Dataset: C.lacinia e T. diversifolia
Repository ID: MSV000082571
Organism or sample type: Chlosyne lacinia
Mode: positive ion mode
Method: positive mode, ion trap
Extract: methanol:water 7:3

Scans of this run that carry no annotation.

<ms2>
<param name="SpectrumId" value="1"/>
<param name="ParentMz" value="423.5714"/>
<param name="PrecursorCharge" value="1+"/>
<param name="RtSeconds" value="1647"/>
<productMz>407.1468 389.1169 367.3358 355.1232 354.8981 353.3132 332.0858 270.0861 249.9924 244.1792</productMz>
<y>5 11 5 11 8 100 8 6 6 7</y>
</ms2>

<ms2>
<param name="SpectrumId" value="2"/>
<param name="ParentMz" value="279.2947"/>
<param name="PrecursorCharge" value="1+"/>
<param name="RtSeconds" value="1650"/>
<productMz>262.2731 243.1481 223.0692 219.1475 205.1515 201.1324 163.2108 149.1364</productMz>
<y>3 4 4 100 24 17 4 63</y>
</ms2>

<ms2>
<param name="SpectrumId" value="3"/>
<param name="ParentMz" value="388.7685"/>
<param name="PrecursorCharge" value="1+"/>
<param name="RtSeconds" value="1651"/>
<productMz>372.3480 371.3143 370.3050 364.9596 353.3669 347.3303 330.8067 319.8358 297.1171 220.8090 219.2418 216.0227 197.2109 177.1794 131.1171</productMz>
<y>9 100 3 2 2 4 4 5 5 3 5 2 18 12 3</y>
</ms2>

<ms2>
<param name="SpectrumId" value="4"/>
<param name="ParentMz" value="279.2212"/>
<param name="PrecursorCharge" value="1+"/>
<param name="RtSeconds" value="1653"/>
<productMz>256.8669 238.0547 233.1300 219.1198 205.1505 201.0649 149.1125 81.0756</productMz>
<y>4 3 5 100 23 15 46 5</y>
</ms2>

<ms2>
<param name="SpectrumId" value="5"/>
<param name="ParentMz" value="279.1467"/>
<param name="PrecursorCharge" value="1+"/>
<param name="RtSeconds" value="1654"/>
<productMz>234.9613 233.1795 220.9929 219.1214 205.2190 205.0442 201.1432 180.1166 149.1607</productMz>
<y>3 5 8 100 4 28 22 6 75</y>
</ms2>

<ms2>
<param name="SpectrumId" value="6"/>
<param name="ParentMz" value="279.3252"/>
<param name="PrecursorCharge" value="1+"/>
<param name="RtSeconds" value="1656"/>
<productMz>222.2422 219.1156 205.1533 201.0948 194.0555 187.2418 149.1357</productMz>
<y>2 100 19 9 3 2 34</y>
</ms2>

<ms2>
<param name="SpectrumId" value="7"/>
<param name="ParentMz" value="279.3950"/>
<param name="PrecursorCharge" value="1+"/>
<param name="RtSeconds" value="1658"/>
<productMz>260.9603 232.9292 223.0933 222.8359 219.1422 215.2422 205.1914 204.9033 201.1170 149.1142</productMz>
<y>2 3 5 4 100 3 17 11 36 53</y>
</ms2>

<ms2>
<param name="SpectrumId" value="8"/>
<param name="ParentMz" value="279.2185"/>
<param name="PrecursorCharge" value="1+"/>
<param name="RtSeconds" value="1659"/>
<productMz>261.2571 233.0981 220.0545 219.1138 205.1316 201.1086 173.1483 149.1248</productMz>
<y>4 4 3 100 39 19 7 61</y>
</ms2>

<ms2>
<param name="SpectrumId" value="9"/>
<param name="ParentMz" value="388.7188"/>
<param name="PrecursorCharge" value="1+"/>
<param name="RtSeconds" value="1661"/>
<productMz>372.3357 371.3154 370.3979 360.8059 344.8351 342.8358 329.1177 281.0858 264.2104 241.0491</productMz>
<y>8 100 16 10 4 17 10 6 11 4</y>
</ms2>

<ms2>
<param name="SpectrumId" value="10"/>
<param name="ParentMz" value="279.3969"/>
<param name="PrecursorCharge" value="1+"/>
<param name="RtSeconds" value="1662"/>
<productMz>261.1791 260.2425 243.0592 219.1079 215.1483 205.2303 205.0999 201.1508 191.2415 173.1482 149.1353</productMz>
<y>3 3 4 100 3 5 22 20 2 3 47</y>
</ms2>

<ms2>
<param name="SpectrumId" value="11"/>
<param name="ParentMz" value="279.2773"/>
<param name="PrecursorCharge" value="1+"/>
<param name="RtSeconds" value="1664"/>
<productMz>219.1351 205.1622 201.0736 193.9919 173.1483 149.1173 121.1475</productMz>
<y>100 13 9 4 4 43 3</y>
</ms2>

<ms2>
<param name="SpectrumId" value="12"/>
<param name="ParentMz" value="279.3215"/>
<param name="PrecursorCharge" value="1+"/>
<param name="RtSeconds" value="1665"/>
<productMz>251.0859 219.1474 205.1192 201.1395 149.1182</productMz>
<y>3 100 13 7 28</y>
</ms2>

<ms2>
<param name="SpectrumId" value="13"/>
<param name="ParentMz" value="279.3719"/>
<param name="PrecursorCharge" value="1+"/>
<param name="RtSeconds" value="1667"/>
<productMz>234.2425 219.1276 205.1382 201.0818 173.0859 149.0802</productMz>
<y>2 100 18 12 4 25</y>
</ms2>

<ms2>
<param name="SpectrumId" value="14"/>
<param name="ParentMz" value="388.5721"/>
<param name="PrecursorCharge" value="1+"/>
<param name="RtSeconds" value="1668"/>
<productMz>372.3046 371.3186 353.2737 301.2731</productMz>
<y>13 100 6 8</y>
</ms2>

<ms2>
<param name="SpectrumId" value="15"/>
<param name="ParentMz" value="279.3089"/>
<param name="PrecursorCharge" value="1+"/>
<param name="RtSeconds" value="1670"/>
<productMz>263.2421 237.1800 223.1445 219.1599 215.0251 205.1694 201.2481 201.1205 195.2109 177.0853 149.1122</productMz>
<y>3 7 4 100 13 29 5 20 5 3 59</y>
</ms2>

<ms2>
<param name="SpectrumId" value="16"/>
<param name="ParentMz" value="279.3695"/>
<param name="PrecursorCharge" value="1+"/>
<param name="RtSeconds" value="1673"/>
<productMz>219.1473 205.2056 205.0360 201.1628 191.0247 173.0545 149.1487 145.1487</productMz>
<y>100 2 12 10 8 3 36 3</y>
</ms2>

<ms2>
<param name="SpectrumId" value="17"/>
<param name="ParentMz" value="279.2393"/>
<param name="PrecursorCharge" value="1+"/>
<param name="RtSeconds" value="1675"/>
<productMz>262.2108 261.1483 219.1254 205.1355 201.0536 196.1163 167.0226 149.0799</productMz>
<y>6 8 100 14 6 3 4 56</y>
</ms2>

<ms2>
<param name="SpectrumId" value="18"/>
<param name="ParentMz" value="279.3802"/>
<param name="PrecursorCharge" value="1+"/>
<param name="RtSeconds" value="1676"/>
<productMz>261.1979 223.1637 219.1130 215.1300 205.2262 205.0688 201.1442 194.0546 193.0545 167.1580 149.0821 121.1483</productMz>
<y>4 16 100 3 3 34 13 4 4 3 48 4</y>
</ms2>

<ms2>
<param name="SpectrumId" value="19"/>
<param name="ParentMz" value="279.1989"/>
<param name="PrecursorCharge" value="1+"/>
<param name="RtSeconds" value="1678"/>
<productMz>219.1182 205.1393 201.1573 149.1149</productMz>
<y>100 15 13 40</y>
</ms2>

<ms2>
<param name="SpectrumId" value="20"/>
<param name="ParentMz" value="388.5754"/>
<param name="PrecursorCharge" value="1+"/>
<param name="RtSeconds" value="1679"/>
<productMz>371.3463 370.1484 352.4296 321.0229 300.3045 283.2109 259.1793</productMz>
<y>100 7 9 9 10 25 11</y>
</ms2>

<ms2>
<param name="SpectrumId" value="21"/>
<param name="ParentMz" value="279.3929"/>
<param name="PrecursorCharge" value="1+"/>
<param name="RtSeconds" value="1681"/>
<productMz>261.2735 251.1026 238.0233 233.1611 221.1822 219.0951 205.1383 204.7592 201.0956 161.0853 159.1482 149.1293</productMz>
<y>3 3 4 3 4 100 22 3 9 3 4 63</y>
</ms2>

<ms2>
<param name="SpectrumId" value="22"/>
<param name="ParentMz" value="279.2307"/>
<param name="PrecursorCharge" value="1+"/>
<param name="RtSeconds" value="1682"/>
<productMz>222.9921 219.1425 208.1794 205.0825 201.1271 149.0971</productMz>
<y>7 100 3 28 13 72</y>
</ms2>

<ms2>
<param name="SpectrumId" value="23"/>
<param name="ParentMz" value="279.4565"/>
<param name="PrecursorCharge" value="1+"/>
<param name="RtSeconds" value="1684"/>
<productMz>243.2734 219.2786 219.1275 205.1518 204.7727 201.1352 195.2105 193.9415 149.1328</productMz>
<y>2 10 100 34 10 25 4 3 57</y>
</ms2>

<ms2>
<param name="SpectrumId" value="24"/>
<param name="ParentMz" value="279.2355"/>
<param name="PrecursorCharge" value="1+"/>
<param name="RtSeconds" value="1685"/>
<productMz>263.1167 243.3047 219.0898 205.1629 201.1138 149.1112 117.1474</productMz>
<y>3 6 100 28 14 60 2</y>
</ms2>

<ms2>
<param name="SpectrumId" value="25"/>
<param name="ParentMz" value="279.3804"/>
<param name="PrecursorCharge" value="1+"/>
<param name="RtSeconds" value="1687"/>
<productMz>233.2107 219.1221 205.1033 201.1464 171.0544 150.0545 149.0916 147.0900</productMz>
<y>4 100 14 19 3 3 27 5</y>
</ms2>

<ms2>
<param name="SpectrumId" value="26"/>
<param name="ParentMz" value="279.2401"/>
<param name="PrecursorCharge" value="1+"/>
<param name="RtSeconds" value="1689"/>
<productMz>237.2180 223.2287 220.0579 219.1084 210.9917 205.1109 201.0994 163.1170 149.1012</productMz>
<y>3 5 5 100 3 34 16 3 42</y>
</ms2>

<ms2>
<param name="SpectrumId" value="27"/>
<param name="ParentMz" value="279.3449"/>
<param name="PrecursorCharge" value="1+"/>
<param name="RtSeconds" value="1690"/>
<productMz>261.0856 223.0857 219.1128 205.1954 201.1288 149.0933</productMz>
<y>4 7 100 18 19 37</y>
</ms2>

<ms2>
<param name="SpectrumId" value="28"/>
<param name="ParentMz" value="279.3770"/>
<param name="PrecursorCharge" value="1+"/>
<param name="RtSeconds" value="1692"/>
<productMz>219.1454 205.0857 201.1251 185.0857 167.1226 149.1372</productMz>
<y>100 13 12 7 3 25</y>
</ms2>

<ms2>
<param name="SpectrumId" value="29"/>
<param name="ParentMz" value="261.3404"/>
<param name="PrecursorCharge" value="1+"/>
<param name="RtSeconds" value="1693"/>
<productMz>248.9297 243.1232 219.1789 217.1789 215.1358 203.2032 199.1854 197.2006 191.2104 187.1360 182.9913 175.1481 111.1486</productMz>
<y>9 100 3 2 31 14 18 11 3 4 3 7 5</y>
</ms2>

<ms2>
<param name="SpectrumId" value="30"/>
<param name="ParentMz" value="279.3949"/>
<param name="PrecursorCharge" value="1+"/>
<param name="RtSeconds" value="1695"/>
<productMz>257.8987 223.2316 220.9608 219.1315 217.1489 205.1560 201.1119 173.0860 167.1483 149.1326</productMz>
<y>4 7 4 100 4 15 23 3 6 72</y>
</ms2>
